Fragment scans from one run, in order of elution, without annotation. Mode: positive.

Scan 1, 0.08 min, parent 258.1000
185.1763 18
198.1013 44
212.1382 36
213.1119 67
221.9897 21
223.1451 84
226.2248 14
240.0551 223
241.0883 655
258.0972 999

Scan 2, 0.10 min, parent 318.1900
97.1200 132
99.0409 151
125.0481 65
155.1377 67
157.1375 323
169.1154 84
243.1197 70
283.1252 174
300.1348 123
301.1520 999

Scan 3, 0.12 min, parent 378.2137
97.0648 999
99.0442 861
101.0599 490
113.0599 850
115.0750 446
126.8634 409
141.0918 656
156.1812 399
185.1106 460
305.8936 412

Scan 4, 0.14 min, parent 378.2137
99.0660 271
111.1052 237
113.0636 214
115.0947 254
141.0528 255
157.0339 234
318.3324 194
343.2852 420
360.1900 838
361.1904 999

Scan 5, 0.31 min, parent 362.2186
97.0901 104
99.1182 110
113.0891 130
157.0624 146
302.0883 83
303.0544 71
319.0829 71
327.2224 189
344.1599 257
345.1505 999

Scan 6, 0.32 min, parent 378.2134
97.0650 766
99.0441 999
103.0261 389
115.0749 507
132.8977 393
141.0928 658
147.0980 390
193.8598 402
280.9675 370
300.0503 373

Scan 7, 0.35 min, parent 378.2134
97.0965 273
99.0806 256
101.1062 176
141.0953 163
157.1427 157
248.2050 196
318.2065 174
343.1751 230
360.2270 999
361.2100 712

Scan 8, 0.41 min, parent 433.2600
127.1100 213
313.2874 171
318.9984 163
320.9071 520
322.9763 170
371.1424 182
373.0798 288
375.1270 274
415.2150 999
416.2366 779

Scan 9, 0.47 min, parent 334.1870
97.1259 357
101.0936 324
113.0787 294
115.0593 414
149.1008 212
167.1260 198
169.1218 339
171.1448 436
316.1663 247
317.1385 999

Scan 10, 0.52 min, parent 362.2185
97.0952 79
99.0515 122
113.0844 108
157.1301 71
299.0933 74
302.1786 60
303.1479 67
327.1765 119
344.1666 254
345.1422 999

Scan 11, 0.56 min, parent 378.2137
99.0974 382
157.1497 280
248.1627 234
293.0823 222
315.1959 174
317.9893 216
334.1878 174
343.1559 229
360.3887 825
361.2979 999

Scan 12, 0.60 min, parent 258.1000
198.1653 32
212.2137 69
213.2172 49
216.1228 25
223.2036 47
240.1699 238
241.1285 999

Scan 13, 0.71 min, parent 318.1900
99.0676 162
101.1118 79
109.1060 63
157.0002 290
169.1414 95
183.1344 59
243.1491 89
283.1672 79
300.1595 70
301.1677 999

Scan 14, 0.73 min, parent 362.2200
97.1284 132
99.0524 123
113.0391 100
123.0846 76
157.1317 109
285.2255 79
303.0705 82
327.1849 223
344.1300 227
345.1385 999

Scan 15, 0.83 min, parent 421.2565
319.1709 122
333.1653 157
347.2563 95
361.0971 206
363.1473 145
375.4040 79
377.0722 156
385.3018 133
403.1589 999
404.2005 268

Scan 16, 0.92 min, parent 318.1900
97.1093 83
99.1132 145
109.0049 56
125.1327 72
157.0598 251
169.0838 102
243.0081 84
283.0546 109
300.2483 145
301.0827 999

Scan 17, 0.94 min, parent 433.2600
127.0185 173
289.0188 219
320.8424 270
322.8726 259
345.1469 244
373.1144 361
375.1237 259
389.0599 173
415.1230 901
416.1840 999

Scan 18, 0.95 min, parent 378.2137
97.0653 430
99.0444 999
115.0752 381
117.9329 359
141.0911 414
269.9197 370
291.0555 348

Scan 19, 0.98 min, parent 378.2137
97.0739 303
113.0555 238
115.0844 311
123.0705 247
141.1255 248
318.0919 296
342.2190 299
343.2031 287
360.2858 999
361.1458 842

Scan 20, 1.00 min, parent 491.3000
97.0658 460
122.0097 520
156.9972 554
180.9936 489
186.2003 502
211.0972 679
371.1638 999
375.0566 458
435.1269 658

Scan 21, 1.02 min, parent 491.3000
361.1412 191
403.2795 138
417.0225 144
431.1531 500
433.2232 226
447.1708 140
455.2487 148
456.2687 217
473.3446 999
474.2205 341

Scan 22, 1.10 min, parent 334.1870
97.0552 473
101.0448 405
113.0770 271
115.0129 258
149.0290 231
169.1557 289
171.1688 390
299.1544 236
316.2836 464
317.1356 999

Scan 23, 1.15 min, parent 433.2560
289.0897 147
313.1329 134
320.9156 241
345.0630 179
373.1008 346
375.0358 146
389.2244 208
391.3236 158
415.1838 999
416.2751 627

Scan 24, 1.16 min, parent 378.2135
97.0646 680
99.0443 999
101.0591 432
107.0706 332
115.0752 476
123.0805 476
132.8280 336
161.0734 361
235.8248 356
277.9580 324

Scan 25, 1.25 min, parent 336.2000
123.0942 154
249.1718 116
261.1992 106
277.1560 162
290.2729 124
291.1006 106
292.2352 136
301.2746 311
318.1585 954
319.1366 999

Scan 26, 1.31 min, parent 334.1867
97.0995 342
101.1294 312
113.0989 223
115.0609 293
149.0822 161
167.1101 263
171.0514 365
299.1446 169
316.1373 344
317.1349 999

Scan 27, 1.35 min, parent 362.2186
99.1013 111
101.0735 91
113.1173 91
123.1584 89
157.1408 110
302.2872 80
303.0742 73
327.0869 174
344.3780 173
345.1833 999

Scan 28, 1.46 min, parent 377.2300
289.1508 159
291.1581 97
317.1630 365
319.1815 144
331.3915 115
332.8515 152
335.1692 111
342.0940 263
359.1783 999
360.2176 370

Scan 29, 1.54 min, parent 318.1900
97.0574 126
99.0913 137
109.0896 72
115.1277 66
127.1531 66
157.0514 362
169.0930 76
283.0763 138
300.3348 148
301.1260 999

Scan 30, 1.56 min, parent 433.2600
275.0778 175
289.0784 275
320.8887 602
322.9208 270
345.2072 212
373.1361 446
375.0109 406
398.2570 163
415.1563 999
416.2294 747

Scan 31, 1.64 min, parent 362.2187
97.1100 89
101.1210 55
113.1500 140
157.1085 86
232.1550 62
285.2539 73
299.2059 95
302.1360 101
327.2662 147
345.2085 999

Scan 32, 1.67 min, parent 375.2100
227.0265 132
249.2102 134
287.2639 159
315.0037 324
317.2513 169
319.1888 404
331.1898 254
339.2879 157
357.2760 999
358.2685 586

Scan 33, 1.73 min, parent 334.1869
97.0951 441
101.0567 334
115.0792 310
149.0244 261
157.1602 240
169.0580 337
171.0205 420
299.0681 291
316.0574 319
317.0923 999

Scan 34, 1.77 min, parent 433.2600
275.1013 194
320.9860 346
322.9557 233
345.2609 233
373.0956 398
375.0691 197
389.2010 250
397.1266 149
415.1577 999
416.2742 544

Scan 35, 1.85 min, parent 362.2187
97.1097 94
99.1212 175
113.0435 134
123.1337 91
157.1243 144
299.1618 72
302.2038 80
326.9559 252
344.2211 254
345.2035 999

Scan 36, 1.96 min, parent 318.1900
97.0251 142
99.0494 146
109.1140 56
115.0154 53
157.0690 295
169.0959 99
242.9450 79
283.1953 94
300.1198 129
301.1101 999

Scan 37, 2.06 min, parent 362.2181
97.1167 98
101.1020 74
112.9617 124
123.0457 73
302.2913 71
303.0886 104
305.1514 66
327.1867 180
344.2168 156
345.1606 999

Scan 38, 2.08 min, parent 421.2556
167.1081 74
277.0398 81
291.1857 76
333.4069 87
361.0886 405
363.1604 345
377.0152 188
385.2438 176
403.2214 999
404.2994 221

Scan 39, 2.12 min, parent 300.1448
123.0772 33
240.1124 40
241.0121 45
254.3155 34
255.1929 42
259.0027 42
264.1945 63
265.2595 67
282.0555 255
283.1296 999

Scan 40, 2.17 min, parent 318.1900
97.0702 124
99.1031 187
113.1294 57
123.0094 70
157.0693 306
169.0695 78
243.1255 116
283.1496 135
300.2121 127
301.1273 999

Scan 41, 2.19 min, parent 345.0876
123.0566 107
169.1749 76
223.1015 119
245.1320 125
271.1166 120
299.2256 116
303.2688 83
309.1769 78
327.1336 999
328.1626 432

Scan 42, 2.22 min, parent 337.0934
123.0815 32
163.0142 35
164.9188 29
220.9898 92
239.0002 999
249.1475 31
257.0106 613
294.1564 51
300.8362 40
318.9585 45

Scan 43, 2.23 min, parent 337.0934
239.1352 96
249.1315 79
277.2328 76
291.1352 117
293.0610 203
294.0765 81
301.0895 149
305.1161 60
319.1158 999
320.2695 72

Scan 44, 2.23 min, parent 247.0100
117.0104 55
135.0211 20
147.0212 46
165.0318 170
183.0423 999
229.0034 865

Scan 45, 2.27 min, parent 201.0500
71.0375 44
83.0655 36
101.0679 167
119.0331 999
137.0468 28
165.0093 101
183.0640 39

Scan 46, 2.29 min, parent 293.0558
197.0358 412
215.0258 999
242.9831 136
261.0093 970
274.9824 542

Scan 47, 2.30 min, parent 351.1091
159.0855 123
171.1164 200
206.9538 128
210.0577 136
218.2200 350
255.1909 238
267.1949 127
289.2585 151
293.0820 999
333.1539 319

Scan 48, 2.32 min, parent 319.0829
187.1479 145
191.1438 127
235.1043 114
241.0996 183
254.2309 163
286.1383 302
297.2194 135
301.2797 999
302.0634 133
310.1169 224

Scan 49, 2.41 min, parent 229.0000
117.0003 132
147.0161 350
164.9928 999
198.9306 82
211.0000 52

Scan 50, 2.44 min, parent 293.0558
197.0258 406
215.0393 999
242.9711 134
261.0098 962
274.9826 546

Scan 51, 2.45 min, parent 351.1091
159.0615 235
210.1492 420
211.1844 339
218.1704 367
237.1651 198
287.2754 327
293.1101 999
308.3070 467
319.1535 511
333.3576 257

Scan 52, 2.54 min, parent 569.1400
315.0268 999
315.6565 27
439.3374 43
487.0514 104
509.2853 49
511.3202 23
537.2313 25
551.2905 25
560.1019 48
560.9839 49

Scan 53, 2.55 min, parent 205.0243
125.1267 125
133.0980 232
149.1234 418
159.1950 169
163.0803 507
172.0980 341
173.0288 305
177.1509 245
188.0881 999
189.9442 168

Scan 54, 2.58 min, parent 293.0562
129.0039 55
197.0591 368
215.0175 999
243.0092 127
261.0277 959
275.0295 583
293.0565 465

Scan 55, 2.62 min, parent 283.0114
89.0780 474
133.0403 755
169.1783 151
177.1516 999
195.1417 279
207.2006 104
221.2368 478
239.2029 327
240.1160 115
265.2473 615

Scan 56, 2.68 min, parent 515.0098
104.9924 337
186.9959 999
261.1220 67
268.9993 471

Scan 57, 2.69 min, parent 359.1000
266.1377 21
277.0854 999
284.0508 130
324.0453 102
342.1174 132

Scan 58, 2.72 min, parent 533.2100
128.9538 41
192.0727 26
277.0955 756
278.0990 999
279.1017 631
286.9433 35
507.6655 21

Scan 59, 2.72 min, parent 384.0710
123.9918 70
283.0524 335
305.0446 999

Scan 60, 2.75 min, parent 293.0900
128.8907 999
197.0321 184
205.1982 20
211.0398 37
215.1199 555
235.1296 37
243.0591 77
257.1963 24
261.0025 557
275.1188 300

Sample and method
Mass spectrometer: LTQ Velos ETD
Method: LC-MS/MS lipidomics, positive mode
Run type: pooled QC
Dataset: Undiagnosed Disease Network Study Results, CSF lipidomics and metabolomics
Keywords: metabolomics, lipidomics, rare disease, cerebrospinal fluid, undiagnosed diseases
